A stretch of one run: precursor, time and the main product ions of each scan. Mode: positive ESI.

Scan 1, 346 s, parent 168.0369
143.9979 ... 343
149.0245 ... 454
151.0963 ... 1000

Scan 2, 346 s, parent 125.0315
99.0181 ... 820
102.1342 ... 280
125.0316 ... 1000

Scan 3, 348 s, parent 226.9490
119.9624 ... 359
137.0930 ... 321
143.9621 ... 436
158.9646 ... 1000
177.0609 ... 289
210.9053 ... 295

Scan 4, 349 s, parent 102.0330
88.0203 ... 600
89.0229 ... 1000
97.0242 ... 489

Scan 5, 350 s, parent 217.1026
82.0234 ... 541
82.9442 ... 396
206.0656 ... 396
217.0994 ... 1000

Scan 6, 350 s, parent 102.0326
79.0171 ... 1000
88.0209 ... 936
96.9185 ... 144
97.0281 ... 208

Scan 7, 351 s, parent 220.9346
82.0270 ... 1000
87.0475 ... 398
90.9781 ... 553
117.1548 ... 49

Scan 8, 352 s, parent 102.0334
79.0177 ... 376
88.0222 ... 549
90.5279 ... 282
97.0288 ... 1000
99.5302 ... 544
100.5312 ... 456

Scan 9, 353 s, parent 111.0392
87.0027 ... 911
88.0204 ... 806
91.0261 ... 1000
99.9580 ... 284
108.0127 ... 925

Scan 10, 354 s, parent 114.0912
83.0565 ... 416
114.0908 ... 1000

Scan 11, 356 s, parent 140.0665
123.0413 ... 293
132.9880 ... 213
140.0654 ... 1000

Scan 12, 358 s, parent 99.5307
75.4711 ... 56
79.0213 ... 1000
90.5260 ... 509
97.0282 ... 435
99.5333 ... 509

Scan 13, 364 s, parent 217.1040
80.9467 ... 312
172.1435 ... 186
185.5702 ... 169
217.1047 ... 1000

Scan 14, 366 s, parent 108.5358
97.5126 ... 440
97.6304 ... 164
97.6697 ... 147
98.5113 ... 1000

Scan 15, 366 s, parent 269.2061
168.0343 ... 189
177.0531 ... 117
210.9747 ... 192
228.9264 ... 41
251.1207 ... 148
251.1868 ... 186
266.2428 ... 136
269.2078 ... 1000

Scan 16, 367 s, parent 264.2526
89.0591 ... 513
207.1260 ... 496
208.1257 ... 319
220.8830 ... 372
222.9590 ... 168
241.9997 ... 434
247.2286 ... 1000
247.2576 ... 319
247.9301 ... 239
248.2213 ... 336
258.8599 ... 310

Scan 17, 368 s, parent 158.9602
90.9777 ... 1000
103.9505 ... 604
114.9663 ... 604
131.9789 ... 297
134.0125 ... 414
141.9538 ... 406

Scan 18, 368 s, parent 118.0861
77.6997 ... 125
118.0865 ... 1000

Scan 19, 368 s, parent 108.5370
87.0025 ... 611
98.0138 ... 508
98.5119 ... 1000

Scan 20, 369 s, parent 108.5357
90.1558 ... 287
98.5115 ... 1000
99.3845 ... 133

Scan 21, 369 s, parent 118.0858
117.0798 ... 113
118.0864 ... 1000
118.1167 ... 171

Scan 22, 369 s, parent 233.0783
155.0100 ... 1000
174.0688 ... 864
177.0902 ... 848
191.0866 ... 542
205.1538 ... 661
215.1096 ... 780
216.1489 ... 695
217.1174 ... 695

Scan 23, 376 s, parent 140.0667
84.9628 ... 301
102.9673 ... 323
114.0918 ... 354
120.9851 ... 278
121.0230 ... 206
121.0405 ... 251
121.8555 ... 247
140.0679 ... 1000

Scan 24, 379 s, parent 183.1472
97.9677 ... 549
117.9590 ... 565
123.0920 ... 361
157.0561 ... 49
159.9720 ... 1000
160.9743 ... 484
177.9801 ... 287

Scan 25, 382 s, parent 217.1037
80.9556 ... 286
90.9767 ... 544
145.1140 ... 357
172.0782 ... 357
176.1071 ... 161
177.1137 ... 447
217.1073 ... 1000

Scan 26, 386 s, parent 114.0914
114.0932 ... 1000
114.1938 ... 101
114.2320 ... 156
114.3404 ... 119

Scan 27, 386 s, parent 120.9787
88.0233 ... 1000
90.9389 ... 479
90.9920 ... 465
97.0280 ... 944
100.0276 ... 873

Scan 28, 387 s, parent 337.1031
123.9382 ... 213
163.9669 ... 162
175.1274 ... 412
219.8925 ... 243
228.9204 ... 346
230.1493 ... 346
231.1003 ... 221
278.1944 ... 147
296.8981 ... 471
337.1009 ... 1000

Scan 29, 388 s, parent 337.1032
145.0137 ... 279
151.0922 ... 173
201.0655 ... 224
221.2377 ... 119
268.8735 ... 205
277.7105 ... 27
278.8779 ... 151
279.9080 ... 187
319.2790 ... 265
321.3141 ... 155
337.1024 ... 1000

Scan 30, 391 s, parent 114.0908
114.0892 ... 1000
114.5466 ... 87

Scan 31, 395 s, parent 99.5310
88.0222 ... 1000
89.4510 ... 209

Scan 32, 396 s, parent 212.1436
81.0308 ... 666
135.1030 ... 333
149.0608 ... 857
153.9522 ... 682
195.0279 ... 682
195.1235 ... 1000

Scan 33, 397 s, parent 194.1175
98.9864 ... 278
138.0723 ... 491
187.9582 ... 380
194.1178 ... 1000

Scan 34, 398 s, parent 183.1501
97.9685 ... 134
132.9008 ... 50
156.1454 ... 899
159.9742 ... 1000
161.9695 ... 378
165.0811 ... 563
171.0497 ... 428
177.9428 ... 655
178.9812 ... 370

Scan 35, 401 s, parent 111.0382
88.0222 ... 1000
97.0282 ... 566
98.0255 ... 168
99.0121 ... 434
99.9818 ... 154

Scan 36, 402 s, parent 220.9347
90.9739 ... 1000

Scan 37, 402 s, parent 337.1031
80.9467 ... 329
105.0315 ... 294
216.8741 ... 329
220.9301 ... 281
237.1686 ... 336
241.0295 ... 431
278.9009 ... 568
314.8856 ... 349
321.2496 ... 445
335.1798 ... 281
337.1054 ... 1000

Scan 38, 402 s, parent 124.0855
109.0420 ... 428
111.0440 ... 548
124.0866 ... 1000

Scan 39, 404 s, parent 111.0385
79.0177 ... 843
89.0435 ... 529
91.9712 ... 171
99.0121 ... 1000
102.0257 ... 428

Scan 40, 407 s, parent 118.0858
116.9720 ... 116
118.0845 ... 1000

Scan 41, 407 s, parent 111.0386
87.0030 ... 1000
99.0121 ... 877
100.0354 ... 707
108.9526 ... 554

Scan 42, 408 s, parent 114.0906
113.0641 ... 294
114.0912 ... 1000
114.2595 ... 171

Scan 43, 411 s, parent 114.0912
95.3417 ... 161
114.0909 ... 1000

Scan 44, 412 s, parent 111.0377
98.5124 ... 611
99.5272 ... 1000
106.4380 ... 56
108.5361 ... 296

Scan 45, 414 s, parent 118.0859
113.9603 ... 157
118.0870 ... 1000

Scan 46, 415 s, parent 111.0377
88.0633 ... 594
92.9404 ... 580
101.1041 ... 348
102.0318 ... 1000

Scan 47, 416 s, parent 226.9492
80.9467 ... 590
90.9765 ... 524
139.1537 ... 49
158.9663 ... 1000
184.1134 ... 369
186.0933 ... 320
186.1774 ... 123
191.1799 ... 467
211.0930 ... 115
226.9514 ... 517

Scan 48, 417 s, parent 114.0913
91.5409 ... 363
114.0921 ... 1000

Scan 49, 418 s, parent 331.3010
145.0712 ... 414
149.0616 ... 320
155.1090 ... 430
156.1134 ... 484
216.9212 ... 461
219.1139 ... 281
249.1644 ... 391
251.1789 ... 438
281.1900 ... 1000
282.1901 ... 297
283.2038 ... 492
297.2853 ... 453
313.2794 ... 375
315.1153 ... 297

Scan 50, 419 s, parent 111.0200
74.9745 ... 473
88.0223 ... 542
95.0702 ... 237
96.0068 ... 1000
98.8718 ... 153
99.0164 ... 977

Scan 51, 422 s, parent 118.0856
107.5464 ... 244
118.0857 ... 1000

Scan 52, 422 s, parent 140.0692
80.9432 ... 304
82.0271 ... 548
84.9612 ... 548
102.9718 ... 565
121.0362 ... 383
140.0683 ... 1000

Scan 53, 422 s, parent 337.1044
90.9845 ... 597
151.0995 ... 419
158.9629 ... 403
165.9560 ... 279
169.1960 ... 380
185.9660 ... 256
211.1308 ... 465
242.8448 ... 225
293.2442 ... 310
319.2861 ... 287
337.1016 ... 1000

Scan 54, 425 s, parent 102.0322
79.0159 ... 430
88.0235 ... 1000
97.0262 ... 444

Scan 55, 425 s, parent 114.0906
90.9976 ... 372
114.0890 ... 1000

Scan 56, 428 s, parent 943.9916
158.9577 ... 357
183.0951 ... 403
203.0604 ... 326
279.0204 ... 341
322.8586 ... 349
348.8929 ... 357
367.7560 ... 333
515.2579 ... 372
590.7762 ... 457
659.6406 ... 411
756.5562 ... 411
879.9961 ... 357
898.9032 ... 333
943.9934 ... 1000

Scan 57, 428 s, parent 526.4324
81.0308 ... 374
89.0586 ... 439
117.0904 ... 463
133.0872 ... 1000
288.9228 ... 439
327.2012 ... 846
328.2137 ... 471
338.9098 ... 333
342.3440 ... 342
342.9917 ... 447
383.3193 ... 512
416.8773 ... 415
510.4138 ... 406
526.4249 ... 626

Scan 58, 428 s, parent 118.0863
82.0127 ... 374
83.0095 ... 240
91.0545 ... 380
118.0841 ... 1000

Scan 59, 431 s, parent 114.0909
95.0198 ... 455
114.0898 ... 1000

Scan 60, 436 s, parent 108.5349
97.0125 ... 1000
105.9441 ... 531
105.9707 ... 906
105.9994 ... 406

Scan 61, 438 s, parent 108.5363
97.5144 ... 512
98.0156 ... 496
98.5083 ... 1000
100.3339 ... 260

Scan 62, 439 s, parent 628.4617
148.9855 ... 434
174.9324 ... 230
184.8882 ... 260
218.9134 ... 240
288.9225 ... 260
321.3206 ... 214
348.8666 ... 214
354.8891 ... 245
412.9705 ... 316
487.2377 ... 301
540.8008 ... 357
559.4089 ... 245
582.8730 ... 235
628.4583 ... 1000

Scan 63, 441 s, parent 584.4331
108.1138 ... 335
140.0649 ... 249
169.1982 ... 353
178.1125 ... 222
226.9570 ... 389
270.8946 ... 204
307.0084 ... 208
337.1112 ... 240
372.2296 ... 186
456.8515 ... 222
514.7957 ... 195
557.6752 ... 249
568.4446 ... 204
584.4388 ... 1000

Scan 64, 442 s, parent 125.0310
107.9630 ... 1000

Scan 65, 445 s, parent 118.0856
75.2725 ... 151
95.4019 ... 257
107.5173 ... 195
118.0838 ... 1000

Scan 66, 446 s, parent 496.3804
135.1031 ... 223
161.0776 ... 228
178.0490 ... 248
213.2213 ... 248
216.9239 ... 208
450.8212 ... 302
451.3642 ... 733
452.3680 ... 248
452.8877 ... 267
453.1415 ... 287
458.0510 ... 213
481.3278 ... 208
485.3969 ... 218
496.3802 ... 1000

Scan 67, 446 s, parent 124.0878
84.0615 ... 87
124.0851 ... 1000

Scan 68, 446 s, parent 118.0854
92.4408 ... 166
118.0859 ... 1000

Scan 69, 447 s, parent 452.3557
82.9424 ... 432
85.0981 ... 358
107.9631 ... 352
133.0841 ... 624
177.1101 ... 420
240.1413 ... 352
265.8533 ... 327
278.8410 ... 346
319.2750 ... 302
337.1016 ... 383
392.2289 ... 333
398.2561 ... 444
407.3649 ... 469
452.3620 ... 1000

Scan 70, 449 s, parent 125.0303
124.0861 ... 882
125.0293 ... 1000
125.0803 ... 454

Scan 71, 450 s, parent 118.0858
99.5153 ... 258
115.9638 ... 262
118.0877 ... 1000

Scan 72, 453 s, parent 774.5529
271.2648 ... 569
336.8124 ... 517
350.9607 ... 569
356.8285 ... 483
394.8360 ... 396
417.0236 ... 491
434.8123 ... 371
578.9113 ... 362
619.6837 ... 405
705.8181 ... 354
705.9079 ... 354
726.8398 ... 379
741.9513 ... 500
774.5537 ... 1000

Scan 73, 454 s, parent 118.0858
107.7093 ... 351
118.0870 ... 1000

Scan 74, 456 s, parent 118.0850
89.1562 ... 181
112.4816 ... 148
118.0859 ... 1000

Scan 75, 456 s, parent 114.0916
101.5244 ... 264
110.5084 ... 345
111.5138 ... 310
114.0890 ... 1000

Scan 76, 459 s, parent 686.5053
109.0959 ... 609
140.0650 ... 509
141.1588 ... 446
184.0782 ... 545
311.3115 ... 446
404.9931 ... 682
425.2860 ... 1000
430.8910 ... 527
452.9171 ... 591
463.9155 ... 563
558.1076 ... 509
648.4351 ... 446
650.8824 ... 491
686.5051 ... 536

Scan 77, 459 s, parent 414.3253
158.0191 ... 651
158.9626 ... 826
289.2911 ... 128
299.9955 ... 593
301.2915 ... 337
332.8362 ... 465
339.2391 ... 605
367.0776 ... 384
410.2510 ... 302
412.2829 ... 593
412.3112 ... 663
414.3274 ... 1000

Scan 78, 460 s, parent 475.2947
184.8829 ... 288
251.0445 ... 294
252.0443 ... 288
307.1072 ... 531
308.1104 ... 244
341.2817 ... 312
360.8426 ... 350
363.1693 ... 1000
364.1785 ... 350
395.9782 ... 456
419.2308 ... 513
447.8670 ... 356
473.3273 ... 231
475.2970 ... 413

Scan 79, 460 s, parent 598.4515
140.0650 ... 285
249.1773 ... 262
290.0829 ... 244
294.9313 ... 217
300.7949 ... 281
351.9966 ... 240
379.8668 ... 244
394.8911 ... 235
407.0602 ... 258
425.4816 ... 235
450.9731 ... 222
503.8238 ... 249
595.4822 ... 303
598.4462 ... 1000

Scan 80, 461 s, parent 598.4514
133.0857 ... 677
229.0286 ... 400
300.2816 ... 408
375.6516 ... 362
382.9498 ... 346
396.9127 ... 331
437.9020 ... 323
462.7905 ... 516
464.8713 ... 323
475.0983 ... 431
483.0392 ... 431
509.4219 ... 338
582.5523 ... 338
598.4529 ... 1000

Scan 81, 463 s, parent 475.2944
157.0013 ... 321
184.9669 ... 293
194.9338 ... 238
200.8597 ... 309
242.8468 ... 326
251.0451 ... 497
307.1113 ... 315
327.1380 ... 249
363.1702 ... 514
416.1189 ... 238
419.2393 ... 1000
420.2452 ... 276
467.2920 ... 542
475.2944 ... 227

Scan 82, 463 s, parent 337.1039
86.0564 ... 390
125.0317 ... 244
213.0096 ... 198
242.8757 ... 366
248.0334 ... 87
252.8626 ... 250
269.8555 ... 297
300.0647 ... 262
319.7622 ... 122
337.1041 ... 1000

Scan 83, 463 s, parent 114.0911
114.0917 ... 1000

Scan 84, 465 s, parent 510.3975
120.9880 ... 315
133.0890 ... 241
134.0883 ... 261
140.0698 ... 355
177.1031 ... 246
184.8884 ... 256
271.2681 ... 266
315.2915 ... 256
381.3253 ... 236
465.3817 ... 340
466.3812 ... 350
484.4383 ... 286
493.4012 ... 276
510.3989 ... 1000

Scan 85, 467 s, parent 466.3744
89.0586 ... 892
89.0736 ... 431
111.1216 ... 492
148.9324 ... 446
244.8563 ... 446
267.1256 ... 392
284.8184 ... 392
405.1654 ... 431
420.4285 ... 400
421.3449 ... 546
421.3677 ... 954
422.7552 ... 392
423.3604 ... 1000
466.3696 ... 762

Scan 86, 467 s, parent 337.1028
180.9121 ... 583
218.8931 ... 458
224.9821 ... 1000
231.0639 ... 625
285.3353 ... 333
322.9874 ... 208

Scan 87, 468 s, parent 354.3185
80.9451 ... 323
113.0749 ... 331
123.1097 ... 408
217.9209 ... 354
218.8992 ... 269
226.9547 ... 338
262.9220 ... 261
295.0923 ... 261
310.8388 ... 454
331.2953 ... 1000
331.3443 ... 338
349.3318 ... 354
349.9935 ... 215
352.2062 ... 208

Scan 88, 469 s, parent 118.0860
118.0855 ... 1000
118.5710 ... 231

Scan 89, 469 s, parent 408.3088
137.0815 ... 343
138.0515 ... 279
178.0359 ... 366
178.1140 ... 419
221.1681 ... 308
222.1781 ... 326
236.1612 ... 657
250.1753 ... 1000
251.1938 ... 279
271.0948 ... 302
294.1674 ... 279
362.3098 ... 366
365.9136 ... 308
367.9280 ... 291

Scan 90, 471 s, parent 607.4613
175.1257 ... 779
195.1502 ... 488
206.8970 ... 465
226.9502 ... 1000
233.1749 ... 512
270.7084 ... 472
291.2088 ... 488
331.2063 ... 441
421.1787 ... 433
473.8379 ... 512
488.3358 ... 622
571.1597 ... 583
598.9608 ... 457
599.4445 ... 520

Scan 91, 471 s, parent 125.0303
124.0869 ... 1000
125.0301 ... 523
125.0815 ... 422

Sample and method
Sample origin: Homo sapiens
Instrument: maXis
Method: C18 positive ESI, maXis Q-TOF
Treatment: personal products before study
Time: week 0.5
Dataset: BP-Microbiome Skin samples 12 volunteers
